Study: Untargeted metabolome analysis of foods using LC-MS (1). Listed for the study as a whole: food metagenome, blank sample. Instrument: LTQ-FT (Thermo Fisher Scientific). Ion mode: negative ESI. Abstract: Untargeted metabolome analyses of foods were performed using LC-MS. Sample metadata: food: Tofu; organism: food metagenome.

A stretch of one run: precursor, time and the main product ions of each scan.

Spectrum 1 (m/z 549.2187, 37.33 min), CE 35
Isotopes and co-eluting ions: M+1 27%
| M/Z | rel. int. |
| :--- | :--- |
| 207.098 | 17 |
| 225.203 | 7 |
| 369.275 | 6 |
| 387.337 | 100 |
| 388.160 | 6 |
| 402.989 | 3 |
| 405.353 | 17 |
| 423.409 | 3 |
| 428.462 | 4 |
| 447.190 | 7 |
| 489.237 | 9 |
| 503.307 | 5 |
| 504.563 | 3 |
| 513.136 | 25 |
| 530.245 | 5 |
| 531.267 | 52 |

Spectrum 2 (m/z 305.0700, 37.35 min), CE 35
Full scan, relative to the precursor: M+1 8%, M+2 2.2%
| M/Z | rel. int. |
| :--- | :--- |
| 225.097 | 100 |
| 287.184 | 3 |

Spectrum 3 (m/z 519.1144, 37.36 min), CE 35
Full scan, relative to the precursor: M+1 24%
| M/Z | rel. int. |
| :--- | :--- |
| 387.228 | 7 |
| 475.184 | 100 |

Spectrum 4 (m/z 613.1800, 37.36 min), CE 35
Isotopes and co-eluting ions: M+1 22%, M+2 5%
| M/Z | rel. int. |
| :--- | :--- |
| 227.131 | 7 |
| 241.141 | 5 |
| 249.111 | 21 |
| 253.045 | 25 |
| 267.224 | 4 |
| 269.013 | 4 |
| 371.232 | 5 |
| 385.262 | 7 |
| 399.243 | 24 |
| 413.333 | 8 |
| 415.231 | 6 |
| 416.147 | 67 |
| 417.254 | 100 |
| 431.196 | 8 |
| 439.196 | 3 |
| 449.199 | 4 |
| 450.250 | 31 |
| 451.375 | 5 |
| 471.174 | 6 |
| 563.274 | 3 |
| 565.246 | 28 |
| 568.271 | 11 |
| 569.315 | 10 |
| 576.660 | 3 |
| 577.390 | 13 |
| 581.234 | 7 |
| 595.217 | 96 |

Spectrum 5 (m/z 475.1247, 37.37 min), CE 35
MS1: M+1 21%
| M/Z | rel. int. |
| :--- | :--- |
| 285.202 | 9 |
| 313.170 | 100 |
| 343.186 | 33 |
| 397.167 | 11 |
| 415.290 | 7 |

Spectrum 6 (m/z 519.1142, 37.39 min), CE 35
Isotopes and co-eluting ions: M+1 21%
| M/Z | rel. int. |
| :--- | :--- |
| 387.315 | 7 |
| 475.173 | 100 |

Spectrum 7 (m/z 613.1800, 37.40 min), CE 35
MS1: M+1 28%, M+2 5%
| M/Z | rel. int. |
| :--- | :--- |
| 227.067 | 8 |
| 241.130 | 9 |
| 249.122 | 21 |
| 253.086 | 10 |
| 371.141 | 5 |
| 385.163 | 11 |
| 399.203 | 19 |
| 413.202 | 8 |
| 416.258 | 59 |
| 417.178 | 100 |
| 431.289 | 14 |
| 433.501 | 3 |
| 449.111 | 5 |
| 450.279 | 16 |
| 451.228 | 5 |
| 471.180 | 8 |
| 533.088 | 6 |
| 547.250 | 7 |
| 565.286 | 27 |
| 568.167 | 12 |
| 569.234 | 8 |
| 577.293 | 12 |
| 581.205 | 4 |
| 594.655 | 10 |
| 595.371 | 89 |

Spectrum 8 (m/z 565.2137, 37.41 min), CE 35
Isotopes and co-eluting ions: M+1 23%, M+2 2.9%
| M/Z | rel. int. |
| :--- | :--- |
| 179.070 | 5 |
| 181.100 | 4 |
| 197.060 | 23 |
| 223.172 | 13 |
| 241.071 | 100 |
| 242.184 | 10 |
| 283.145 | 16 |
| 313.215 | 9 |
| 323.152 | 8 |
| 341.180 | 50 |
| 342.288 | 3 |
| 343.183 | 26 |
| 344.223 | 5 |
| 385.234 | 8 |
| 403.152 | 81 |
| 404.240 | 9 |
| 547.245 | 30 |
| 548.255 | 6 |

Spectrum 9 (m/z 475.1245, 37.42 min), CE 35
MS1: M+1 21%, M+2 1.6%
| M/Z | rel. int. |
| :--- | :--- |
| 285.190 | 6 |
| 313.115 | 100 |
| 343.182 | 25 |
| 379.161 | 3 |
| 397.161 | 13 |
| 415.204 | 6 |

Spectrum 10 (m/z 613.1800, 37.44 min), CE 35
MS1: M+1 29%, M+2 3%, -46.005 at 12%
| M/Z | rel. int. |
| :--- | :--- |
| 227.029 | 4 |
| 249.066 | 23 |
| 253.181 | 14 |
| 267.226 | 5 |
| 371.222 | 5 |
| 385.149 | 8 |
| 399.109 | 27 |
| 413.191 | 6 |
| 416.150 | 49 |
| 417.174 | 100 |
| 431.195 | 9 |
| 450.196 | 19 |
| 471.244 | 9 |
| 525.669 | 4 |
| 533.268 | 7 |
| 547.175 | 3 |
| 565.143 | 22 |
| 568.083 | 15 |
| 569.109 | 7 |
| 577.239 | 14 |
| 581.156 | 6 |
| 595.240 | 76 |

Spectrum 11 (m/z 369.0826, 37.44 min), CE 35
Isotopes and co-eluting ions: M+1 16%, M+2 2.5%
| M/Z | rel. int. |
| :--- | :--- |
| 128.965 | 9 |
| 204.969 | 45 |
| 223.014 | 100 |

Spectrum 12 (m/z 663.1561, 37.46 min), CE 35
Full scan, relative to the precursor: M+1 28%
| M/Z | rel. int. |
| :--- | :--- |
| 320.386 | 38 |
| 347.116 | 28 |
| 392.994 | 17 |
| 415.144 | 46 |
| 426.347 | 17 |
| 432.224 | 29 |
| 443.343 | 23 |
| 458.213 | 25 |
| 473.282 | 19 |
| 474.240 | 34 |
| 507.271 | 27 |
| 508.399 | 27 |
| 526.166 | 17 |
| 547.425 | 17 |
| 556.128 | 19 |
| 565.136 | 40 |
| 567.935 | 36 |
| 573.208 | 54 |
| 587.346 | 31 |
| 616.523 | 98 |
| 617.341 | 27 |
| 619.503 | 100 |
| 626.081 | 21 |
| 631.021 | 61 |
| 632.588 | 18 |
| 633.509 | 21 |
| 638.906 | 59 |
| 645.253 | 30 |

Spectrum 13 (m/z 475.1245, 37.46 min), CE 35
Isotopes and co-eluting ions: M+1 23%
| M/Z | rel. int. |
| :--- | :--- |
| 285.151 | 6 |
| 313.097 | 100 |
| 315.179 | 3 |
| 343.181 | 29 |
| 355.198 | 9 |
| 397.234 | 8 |
| 415.214 | 7 |

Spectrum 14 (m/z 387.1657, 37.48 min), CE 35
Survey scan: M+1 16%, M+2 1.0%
| M/Z | rel. int. |
| :--- | :--- |
| 163.078 | 52 |
| 164.083 | 6 |
| 207.073 | 100 |
| 208.069 | 13 |
| 225.164 | 4 |
| 369.193 | 24 |
| 370.295 | 4 |

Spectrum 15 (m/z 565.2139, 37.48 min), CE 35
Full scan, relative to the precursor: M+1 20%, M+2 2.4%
| M/Z | rel. int. |
| :--- | :--- |
| 178.855 | 6 |
| 197.162 | 19 |
| 223.115 | 10 |
| 241.199 | 100 |
| 283.286 | 14 |
| 313.113 | 4 |
| 323.226 | 6 |
| 341.207 | 43 |
| 343.128 | 24 |
| 385.252 | 11 |
| 403.158 | 77 |
| 519.305 | 75 |
| 547.287 | 30 |

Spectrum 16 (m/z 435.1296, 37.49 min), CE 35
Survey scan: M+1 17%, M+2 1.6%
| M/Z | rel. int. |
| :--- | :--- |
| 315.120 | 100 |
| 341.112 | 13 |
| 345.248 | 32 |
| 399.253 | 3 |
| 417.155 | 10 |

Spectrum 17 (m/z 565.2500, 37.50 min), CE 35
| M/Z | rel. int. |
| :--- | :--- |
| 179.124 | 4 |
| 197.094 | 17 |
| 223.185 | 8 |
| 241.076 | 73 |
| 283.042 | 10 |
| 313.213 | 3 |
| 323.127 | 7 |
| 341.226 | 32 |
| 343.218 | 18 |
| 385.245 | 8 |
| 403.244 | 54 |
| 519.355 | 100 |
| 546.761 | 4 |
| 547.387 | 15 |

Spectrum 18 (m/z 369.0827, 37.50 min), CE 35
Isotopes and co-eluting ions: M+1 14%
| M/Z | rel. int. |
| :--- | :--- |
| 128.896 | 8 |
| 187.016 | 3 |
| 204.970 | 38 |
| 223.031 | 100 |
| 350.971 | 3 |

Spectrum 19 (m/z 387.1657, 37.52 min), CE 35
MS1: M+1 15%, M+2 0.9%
| M/Z | rel. int. |
| :--- | :--- |
| 163.055 | 52 |
| 164.098 | 7 |
| 207.043 | 100 |
| 208.054 | 15 |
| 225.192 | 3 |
| 369.227 | 23 |
| 370.280 | 6 |

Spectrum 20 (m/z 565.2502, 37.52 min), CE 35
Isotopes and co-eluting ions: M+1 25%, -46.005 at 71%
| M/Z | rel. int. |
| :--- | :--- |
| 197.131 | 10 |
| 223.066 | 4 |
| 241.161 | 30 |
| 341.200 | 14 |
| 343.221 | 6 |
| 385.297 | 3 |
| 403.192 | 23 |
| 505.219 | 3 |
| 519.306 | 100 |
| 547.271 | 14 |

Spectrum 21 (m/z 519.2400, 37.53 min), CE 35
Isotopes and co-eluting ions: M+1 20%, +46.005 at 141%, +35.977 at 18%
| M/Z | rel. int. |
| :--- | :--- |
| 161.035 | 11 |
| 179.056 | 4 |
| 189.086 | 4 |
| 190.998 | 3 |
| 207.192 | 29 |
| 225.111 | 6 |
| 357.195 | 6 |
| 386.178 | 5 |
| 387.221 | 13 |
| 461.310 | 9 |
| 473.048 | 3 |
| 475.235 | 100 |
| 501.401 | 8 |

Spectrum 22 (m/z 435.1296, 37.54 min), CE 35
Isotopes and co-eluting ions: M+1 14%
| M/Z | rel. int. |
| :--- | :--- |
| 315.128 | 100 |
| 341.080 | 10 |
| 345.165 | 29 |
| 417.263 | 12 |

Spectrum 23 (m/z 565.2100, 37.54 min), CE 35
| M/Z | rel. int. |
| :--- | :--- |
| 197.181 | 9 |
| 223.144 | 3 |
| 241.109 | 26 |
| 341.146 | 10 |
| 343.229 | 5 |
| 403.193 | 17 |
| 519.308 | 100 |
| 547.188 | 9 |

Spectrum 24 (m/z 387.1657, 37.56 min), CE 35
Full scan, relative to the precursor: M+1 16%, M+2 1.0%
| M/Z | rel. int. |
| :--- | :--- |
| 118.992 | 4 |
| 163.035 | 50 |
| 164.055 | 6 |
| 207.096 | 100 |
| 208.035 | 13 |
| 225.155 | 3 |
| 369.288 | 21 |
| 370.259 | 5 |

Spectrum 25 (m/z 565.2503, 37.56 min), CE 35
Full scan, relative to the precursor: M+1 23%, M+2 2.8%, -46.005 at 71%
| M/Z | rel. int. |
| :--- | :--- |
| 197.217 | 3 |
| 241.080 | 15 |
| 283.212 | 3 |
| 341.190 | 4 |
| 343.338 | 5 |
| 403.264 | 13 |
| 519.387 | 100 |
| 547.274 | 5 |

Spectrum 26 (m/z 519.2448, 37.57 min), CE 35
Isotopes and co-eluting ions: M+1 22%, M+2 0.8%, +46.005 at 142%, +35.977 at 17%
| M/Z | rel. int. |
| :--- | :--- |
| 160.870 | 12 |
| 178.928 | 11 |
| 189.173 | 9 |
| 190.938 | 5 |
| 205.239 | 3 |
| 206.182 | 4 |
| 207.078 | 37 |
| 225.068 | 14 |
| 357.198 | 10 |
| 387.200 | 22 |
| 461.243 | 11 |
| 473.291 | 6 |
| 475.246 | 100 |
| 501.324 | 6 |

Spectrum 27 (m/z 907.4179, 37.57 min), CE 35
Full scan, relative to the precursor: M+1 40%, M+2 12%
| M/Z | rel. int. |
| :--- | :--- |
| 370.051 | 3 |
| 387.232 | 100 |
| 388.239 | 29 |
| 534.346 | 7 |
| 627.140 | 6 |
| 628.215 | 3 |
| 719.806 | 3 |
| 747.008 | 11 |
| 760.354 | 4 |
| 761.539 | 16 |
| 762.440 | 9 |
| 781.239 | 5 |
| 847.470 | 4 |
| 849.568 | 72 |
| 850.524 | 13 |
| 851.139 | 4 |
| 858.247 | 8 |
| 862.520 | 5 |
| 863.509 | 11 |
| 870.482 | 4 |
| 871.265 | 4 |
| 876.741 | 26 |
| 881.685 | 6 |
| 883.004 | 7 |
| 885.171 | 6 |
| 886.262 | 9 |
| 888.346 | 16 |
| 889.643 | 5 |

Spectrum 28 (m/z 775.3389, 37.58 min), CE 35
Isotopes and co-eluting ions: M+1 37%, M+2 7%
| M/Z | rel. int. |
| :--- | :--- |
| 315.229 | 21 |
| 375.301 | 20 |
| 387.228 | 19 |
| 388.143 | 24 |
| 388.969 | 28 |
| 500.090 | 17 |
| 520.541 | 8 |
| 587.451 | 7 |
| 597.412 | 26 |
| 644.102 | 4 |
| 648.495 | 13 |
| 661.335 | 5 |
| 676.147 | 4 |
| 679.455 | 4 |
| 689.391 | 8 |
| 691.240 | 6 |
| 711.049 | 8 |
| 725.305 | 14 |
| 732.060 | 9 |
| 733.694 | 8 |
| 746.401 | 18 |
| 747.727 | 15 |
| 749.495 | 4 |
| 758.414 | 35 |
| 759.315 | 100 |

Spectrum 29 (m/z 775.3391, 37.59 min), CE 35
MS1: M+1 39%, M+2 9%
| M/Z | rel. int. |
| :--- | :--- |
| 386.109 | 25 |
| 387.316 | 100 |
| 753.219 | 4 |

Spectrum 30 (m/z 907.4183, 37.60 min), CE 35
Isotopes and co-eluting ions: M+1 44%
| M/Z | rel. int. |
| :--- | :--- |
| 329.197 | 4 |
| 387.319 | 100 |
| 388.287 | 70 |
| 389.170 | 4 |
| 489.214 | 6 |
| 518.381 | 5 |
| 571.565 | 4 |
| 574.139 | 5 |
| 593.534 | 5 |
| 595.222 | 5 |
| 761.595 | 22 |
| 801.571 | 4 |
| 821.159 | 6 |
| 825.130 | 6 |
| 840.418 | 5 |
| 842.098 | 6 |
| 847.393 | 5 |
| 849.700 | 49 |
| 850.579 | 17 |
| 858.261 | 10 |
| 859.313 | 15 |
| 862.706 | 9 |
| 863.461 | 8 |
| 870.594 | 4 |
| 876.460 | 6 |
| 888.388 | 21 |
| 889.650 | 25 |
| 897.583 | 27 |
